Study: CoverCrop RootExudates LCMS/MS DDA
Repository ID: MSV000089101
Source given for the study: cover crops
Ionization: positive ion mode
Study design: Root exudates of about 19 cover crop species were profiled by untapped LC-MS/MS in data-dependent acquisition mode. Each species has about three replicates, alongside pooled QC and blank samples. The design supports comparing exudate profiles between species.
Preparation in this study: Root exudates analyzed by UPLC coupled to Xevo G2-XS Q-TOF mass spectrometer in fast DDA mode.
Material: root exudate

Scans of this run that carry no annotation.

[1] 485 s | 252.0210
95.0857 6
105.0376 7
109.0121 8
124.0275 4
135.0125 6
135.0196 6
136.0222 5
167.9943 100
168.9996 8
210.1367 5
222.1261 9
236.1584 4
237.0782 4
237.1465 4

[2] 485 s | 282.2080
81.0703 14
95.0859 17
100.1232 14
105.0705 13
109.1047 22
121.1067 44
135.0858 22
137.1353 27
149.1001 25
149.1352 23
159.1206 28
177.1282 100
205.1346 21
264.1711 13

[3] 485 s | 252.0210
136.0228 4
136.0322 8
167.9893 27
167.9981 100
168.9962 8
194.1095 5
208.0827 5
212.0655 4
222.1262 26
223.1346 7
236.0621 6
236.1449 4
237.1399 4
237.1570 8

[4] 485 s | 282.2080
95.0830 21
116.0832 18
117.0681 20
135.0807 20
135.1176 29
149.0991 26
177.1238 100
177.1340 74
182.0759 21
185.1184 24
205.1219 47
222.0715 19
226.1622 19
253.1874 28

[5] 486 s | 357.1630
121.1030 8
135.0807 5
149.0943 6
149.1341 8
159.1174 6
159.1273 5
163.1106 12
163.1199 8
177.1286 90
191.1083 27
205.1231 100
206.1278 8
219.1033 4
237.1529 5

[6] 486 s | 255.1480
109.1029 42
123.1182 72
143.0906 84
148.0467 53
159.1251 45
171.0386 54
173.0641 40
195.0325 48
200.1116 39
205.2089 45
213.1504 45
226.1651 46
238.1590 100
238.1723 80

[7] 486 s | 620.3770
79.0585 5
134.0625 71
152.0715 100
153.0770 3
187.1440 4
205.1662 5
213.1662 3
241.1629 3
363.1172 3
423.1449 8
441.3509 3
507.1136 3
566.2993 3
586.3011 3

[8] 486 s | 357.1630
135.0832 7
149.0956 5
159.1113 5
163.1121 19
177.1280 69
178.1279 7
187.1241 9
191.1071 50
205.1218 100
206.1247 7
219.1048 5
233.1135 5
265.1518 6
340.3158 5

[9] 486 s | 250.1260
77.0453 12
95.0835 13
107.0951 22
130.0798 17
131.0842 23
135.1197 13
157.1099 13
168.0012 24
173.0325 19
221.1144 21
221.1265 100
222.1221 29
222.1311 16
235.1410 53

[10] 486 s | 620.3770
105.0748 4
123.0479 4
134.0618 91
135.0583 5
135.0671 6
152.0713 100
153.0673 4
310.2394 4
390.2444 4
415.3171 4
441.3322 7
576.3513 4
581.0348 11
591.2821 7

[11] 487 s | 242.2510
67.0631 30
145.0659 18
186.0905 23
199.1435 25
200.1006 22
200.1107 100
209.1168 26
209.1256 29
212.1091 34
214.1275 31
215.1380 26
224.1396 35
224.1489 27
227.1306 27

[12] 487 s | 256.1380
107.0910 19
157.1122 19
171.1068 21
198.1322 29
199.1343 18
211.0542 29
223.1340 33
225.0738 74
229.1537 18
238.1544 31
238.1667 100
239.1801 53
240.0914 25
240.1013 25
